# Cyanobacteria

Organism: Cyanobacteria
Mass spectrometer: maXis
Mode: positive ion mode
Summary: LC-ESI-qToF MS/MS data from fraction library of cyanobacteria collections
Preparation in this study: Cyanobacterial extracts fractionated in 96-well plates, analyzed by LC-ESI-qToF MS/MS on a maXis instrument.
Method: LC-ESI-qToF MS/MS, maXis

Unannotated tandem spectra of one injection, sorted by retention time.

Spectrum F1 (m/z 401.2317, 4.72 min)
401.229 100.00
399.214 41.11
399.311 1.84
398.205 1.74

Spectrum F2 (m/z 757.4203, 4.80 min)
359.219 100.00
421.188 40.50
419.238 38.04
360.222 21.22
399.215 17.47
422.193 15.14
203.001 12.42
422.260 11.90
418.224 11.51
235.064 10.61

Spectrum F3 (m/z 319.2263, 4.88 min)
319.225 100.00
317.172 51.76
273.183 20.70
271.166 17.63
259.093 14.43
165.053 13.44
317.208 12.45
245.189 10.68
117.067 9.47
129.068 8.26

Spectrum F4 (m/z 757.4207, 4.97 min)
359.219 100.00
421.190 40.67
419.239 23.89
360.220 22.91
422.193 17.52
417.223 14.40
235.062 13.75
423.201 11.79
329.139 10.88
421.251 10.31

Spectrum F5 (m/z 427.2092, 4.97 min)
359.218 100.00
360.223 34.72
319.222 13.45
290.184 12.92
150.950 10.36
159.100 10.36
417.186 10.00
146.068 9.82
155.086 9.82
209.019 9.82

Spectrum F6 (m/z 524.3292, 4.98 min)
356.209 100.00
356.711 42.68
357.207 15.17
359.212 14.86
311.135 12.66
329.137 12.03
253.065 8.89
173.092 8.26
235.063 8.26
312.134 8.06

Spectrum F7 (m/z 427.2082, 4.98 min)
359.219 100.00
360.224 34.91
389.198 13.09
356.214 10.30
412.685 10.30
328.683 10.12
333.096 9.95
195.035 9.42
183.121 9.08
330.214 9.08

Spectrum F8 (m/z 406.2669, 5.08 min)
403.246 100.00
404.247 66.65
319.225 36.45
319.151 32.28
273.159 31.76
223.039 29.67
287.126 29.15
146.063 28.10
189.171 28.10
199.072 27.59

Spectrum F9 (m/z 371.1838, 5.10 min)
371.179 100.00
217.084 26.98
231.097 15.71
233.074 15.34
138.068 11.46
181.036 11.46
284.166 11.27
319.241 11.27
199.072 11.09
300.140 11.09

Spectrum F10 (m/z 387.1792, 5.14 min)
387.177 100.00
343.187 32.69
217.084 30.05
370.175 26.37
299.092 18.74
327.152 16.77
385.195 15.91
247.972 14.82
169.031 14.38
205.059 13.07

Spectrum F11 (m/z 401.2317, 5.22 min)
401.229 100.00
399.214 54.25
399.307 3.02
193.084 2.56
355.190 2.37

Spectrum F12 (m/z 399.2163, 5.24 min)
399.213 100.00
317.209 2.86
397.188 2.22
243.175 2.17
289.176 2.13
219.098 2.10
133.061 1.90
201.134 1.53
355.174 1.51
191.001 1.49

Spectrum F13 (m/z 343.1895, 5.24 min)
343.187 100.00
277.179 14.81
137.057 10.00
249.186 4.03
278.187 3.36
175.111 2.83
109.065 2.72
325.214 2.47
187.145 2.44
324.127 2.23

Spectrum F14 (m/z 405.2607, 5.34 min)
403.243 100.00
405.259 45.61
147.044 11.65
402.233 10.28
151.064 7.56
327.651 7.56
145.112 7.31
279.153 7.19
160.048 7.06
274.126 6.69

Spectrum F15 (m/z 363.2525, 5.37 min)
361.232 100.00
363.248 41.21
345.241 19.30
141.068 18.09
317.212 16.87
361.181 16.87
317.175 16.35
143.086 15.48
213.163 14.61
183.114 14.09

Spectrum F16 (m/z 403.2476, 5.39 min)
403.243 100.00
401.228 44.26
383.219 4.98
400.220 4.73
377.226 3.03
319.247 2.98
394.182 2.93
355.236 2.83
201.082 2.68
143.069 2.64

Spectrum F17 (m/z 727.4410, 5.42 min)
375.212 100.00
373.200 21.80
357.201 15.36
376.217 12.13
387.210 8.06
401.217 7.20
442.168 7.11
207.099 6.92
184.102 6.54
374.201 6.35

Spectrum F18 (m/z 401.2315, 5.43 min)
401.229 100.00
399.214 34.11
399.305 2.13
383.217 1.67
359.247 1.54

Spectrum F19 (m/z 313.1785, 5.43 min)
313.175 100.00
113.095 11.02
239.145 8.66
172.075 8.19
173.137 8.19
249.186 8.19
217.028 8.03
225.076 8.03
221.001 7.87
233.120 7.87

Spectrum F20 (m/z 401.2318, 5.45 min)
401.229 100.00
399.214 50.15
207.102 2.90
315.118 2.05

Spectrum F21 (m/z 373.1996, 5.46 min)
373.199 100.00
371.177 18.85
261.069 15.64
218.091 13.67
371.222 8.17
247.094 5.65
233.073 5.50
287.123 5.42
255.036 4.87
183.076 4.79

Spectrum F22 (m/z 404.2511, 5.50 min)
401.227 100.00
402.228 49.92
404.246 31.88
219.102 15.76
358.208 11.74
239.166 11.56
181.002 11.22
361.002 10.86
148.991 10.69
402.703 10.51

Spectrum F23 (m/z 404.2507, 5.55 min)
404.247 100.00
401.230 55.29
402.235 19.45
131.082 14.19
359.215 12.55
263.122 12.36
107.090 12.00
224.092 11.28
205.050 10.55
219.098 10.55

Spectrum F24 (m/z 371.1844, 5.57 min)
371.182 100.00
287.119 10.42
257.151 9.48
357.204 8.48
217.080 7.77
369.202 7.24
261.073 7.06
191.101 6.12
207.103 5.89
205.123 5.59

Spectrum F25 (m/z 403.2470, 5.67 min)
403.245 100.00
401.227 23.78
315.154 8.20
277.132 6.06
223.116 4.95
387.243 4.27
267.172 3.69
359.219 3.06
239.983 2.86
162.020 2.72

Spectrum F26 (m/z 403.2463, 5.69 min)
403.245 100.00
401.229 36.87
315.154 5.17
283.262 4.46
231.134 4.03
387.248 3.59
341.207 3.38
244.180 3.21
171.115 3.16
199.109 3.16

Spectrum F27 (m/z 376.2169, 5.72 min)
374.199 100.00
376.216 90.56
287.124 82.30
219.096 46.73
247.091 42.92
373.201 39.40
374.235 36.76
259.123 35.29
301.179 33.81
357.201 33.22

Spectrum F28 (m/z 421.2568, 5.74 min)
421.254 100.00
419.235 31.52
333.166 13.13
287.159 12.66
288.165 11.16
291.157 11.16
247.126 10.41
293.126 7.32
149.025 7.22
113.129 6.85

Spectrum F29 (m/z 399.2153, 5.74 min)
399.214 100.00
353.168 15.71
151.143 14.70
217.115 13.67
283.256 13.46
109.028 11.63
109.010 11.43
142.093 11.43
179.106 11.43
317.137 11.22

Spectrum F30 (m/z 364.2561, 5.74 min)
364.252 100.00
362.242 48.37
345.241 44.80
299.194 40.90
346.243 37.66
317.211 32.14
167.086 30.53
250.122 28.89
179.075 27.59
239.181 26.63

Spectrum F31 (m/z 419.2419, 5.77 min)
419.239 100.00
401.229 39.48
417.220 31.64
333.166 22.20
291.155 19.85
288.164 17.68
277.139 15.92
343.145 15.32
207.096 14.93
403.237 14.54

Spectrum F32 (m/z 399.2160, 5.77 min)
399.216 100.00
305.257 23.85
223.092 20.00
397.205 20.00
258.158 17.83
283.260 15.66
384.033 15.42
249.092 14.45
123.079 14.22
363.131 13.98

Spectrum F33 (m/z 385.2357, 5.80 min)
385.233 100.00
383.217 25.32
338.121 10.49
247.170 9.36
363.662 9.19
106.003 9.03
151.075 8.71
343.242 8.71
145.098 8.55
137.066 8.39

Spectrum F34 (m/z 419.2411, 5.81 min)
419.240 100.00
287.162 31.81
357.201 23.50
333.166 19.62
401.223 19.08
193.088 18.73
334.165 17.85
417.223 16.78
219.097 15.37
304.165 13.43

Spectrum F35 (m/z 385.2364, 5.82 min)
385.233 100.00
383.215 14.09
285.082 11.41
95.085 9.86
94.043 8.31
306.089 8.31
233.019 8.17
304.729 8.03
163.107 7.89
189.124 7.89

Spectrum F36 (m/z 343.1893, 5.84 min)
343.186 100.00
299.197 10.86
341.211 7.93
193.031 7.45
155.081 7.32
341.165 7.08
198.099 6.84
203.111 6.59
175.051 6.47
157.097 6.10

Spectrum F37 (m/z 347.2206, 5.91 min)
347.216 100.00
345.200 21.96
345.243 13.87
203.072 13.44
141.070 12.43
271.136 9.97
241.109 8.96
271.176 8.67
163.079 8.53
191.107 8.38

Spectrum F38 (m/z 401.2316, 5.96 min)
401.228 100.00
399.216 17.04
130.076 4.99
261.046 4.91
157.099 4.68
149.061 4.30
187.066 4.22
358.191 4.14
177.087 4.07
215.103 4.07

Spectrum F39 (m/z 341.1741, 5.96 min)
341.170 100.00
211.108 9.84
318.224 9.51
174.080 9.18
291.149 9.01
181.128 8.85
247.039 8.85
326.233 8.85
118.072 8.69
149.129 8.36

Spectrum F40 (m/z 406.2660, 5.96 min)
406.263 100.00
404.245 68.53
403.246 50.29
165.093 47.52
327.195 43.09
337.206 37.56
171.121 36.48
403.282 36.48
217.101 34.82
145.064 30.94

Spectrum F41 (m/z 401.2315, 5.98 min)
401.227 100.00
399.213 12.76
325.195 5.28
355.185 3.90
275.118 3.42
399.306 3.11
356.194 2.91
186.973 2.76
358.228 2.68
278.995 2.48

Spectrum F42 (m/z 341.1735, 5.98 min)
341.170 100.00
197.237 12.78
314.877 11.09
247.195 9.96
248.191 9.02
107.090 8.83
137.131 8.83
231.169 8.83
282.008 8.83
213.125 8.46

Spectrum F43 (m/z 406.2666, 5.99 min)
406.262 100.00
404.240 45.55
404.270 39.75
403.288 17.90
403.245 15.79
239.097 15.01
241.186 15.01
279.165 14.74
163.073 13.95
272.136 13.69

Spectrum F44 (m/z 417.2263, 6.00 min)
357.201 100.00
417.222 79.79
415.205 29.88
400.213 24.72
358.208 24.50
399.215 22.02
257.109 21.35
261.071 21.35
193.079 20.90
275.134 20.23

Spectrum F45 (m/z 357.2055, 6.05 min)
357.203 100.00
355.187 14.38
355.280 2.69
275.198 0.66
219.098 0.59

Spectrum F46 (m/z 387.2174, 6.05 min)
387.214 100.00
385.231 37.35
341.209 33.06
261.142 22.03
155.082 21.50
255.208 21.23
359.164 20.69
151.079 19.08
378.232 15.31
351.251 15.04

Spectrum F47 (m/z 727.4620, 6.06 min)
727.461 100.00
375.214 25.54
401.228 20.20
363.249 12.52
357.203 11.85
376.215 11.02
361.226 10.85
346.205 10.02
443.207 9.85
293.222 9.18

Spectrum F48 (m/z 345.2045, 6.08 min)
345.201 100.00
343.190 13.98
141.125 12.39
175.146 9.94
133.103 8.07
185.071 7.64
301.145 7.50
343.224 7.50
307.271 7.35
274.173 7.20

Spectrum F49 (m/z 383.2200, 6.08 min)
383.218 100.00
339.188 14.78
381.697 14.23
347.259 13.32
167.104 13.13
341.165 12.23
305.200 11.50
196.068 10.95
277.131 10.95
381.212 10.95

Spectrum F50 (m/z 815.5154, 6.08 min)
815.511 100.00
401.231 35.57
417.221 21.02
319.109 18.02
421.202 17.55
359.221 17.32
247.089 15.93
402.231 15.93
406.266 15.01
813.378 14.55

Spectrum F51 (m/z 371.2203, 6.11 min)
371.217 100.00
369.165 23.28
301.141 22.40
369.715 17.96
275.123 15.08
369.226 14.64
205.070 14.42
221.099 14.42
118.074 13.75
123.044 12.87

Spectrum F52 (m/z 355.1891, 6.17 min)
355.185 100.00
271.174 4.78
111.044 3.82
327.198 3.76
275.123 3.57
347.180 3.57
292.214 3.51
109.026 3.44
195.121 3.38
301.209 3.38

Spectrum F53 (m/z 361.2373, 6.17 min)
359.219 100.00
361.232 66.11
301.139 37.04
315.191 27.61
270.192 20.83
297.186 20.67
191.103 14.38
179.067 14.21
131.088 13.88
343.229 13.88

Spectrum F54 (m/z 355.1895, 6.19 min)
355.185 100.00
161.062 4.02
196.140 3.20
145.105 3.15
163.071 3.04
336.271 3.04
105.066 2.99
214.995 2.93
109.984 2.88
157.085 2.88

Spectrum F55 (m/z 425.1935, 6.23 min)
357.204 100.00
139.110 29.05
358.204 23.28
196.107 15.52
280.127 14.42
268.064 12.87
403.202 12.87
109.024 11.98
135.039 11.75
354.696 11.53

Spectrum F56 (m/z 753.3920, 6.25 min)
419.182 100.00
359.218 69.48
417.225 58.89
387.248 53.52
401.230 43.12
419.242 38.92
379.246 30.54
420.179 28.93
420.249 18.96
357.202 17.76

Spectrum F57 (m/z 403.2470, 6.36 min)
403.245 100.00
401.229 15.97
209.113 2.46
401.185 2.39
271.080 2.12
341.211 2.01
287.164 1.98
241.092 1.89
379.173 1.76
327.189 1.55

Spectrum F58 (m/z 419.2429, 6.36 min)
419.245 100.00
193.082 79.62
249.139 30.15
361.241 25.00
194.084 21.91
275.156 16.24
401.236 16.24
386.169 15.72
333.107 14.43
299.154 14.17

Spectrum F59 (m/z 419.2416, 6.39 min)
193.082 100.00
145.062 28.32
193.114 27.62
361.237 26.21
194.084 25.53
401.236 25.53
89.900 23.43
417.219 22.73
243.101 20.28
302.226 19.93

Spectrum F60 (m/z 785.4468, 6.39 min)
403.246 100.00
401.228 31.74
404.250 31.40
785.448 24.41
421.256 16.77
783.428 14.78
187.110 13.78
247.092 12.79
371.665 11.96
303.153 11.79
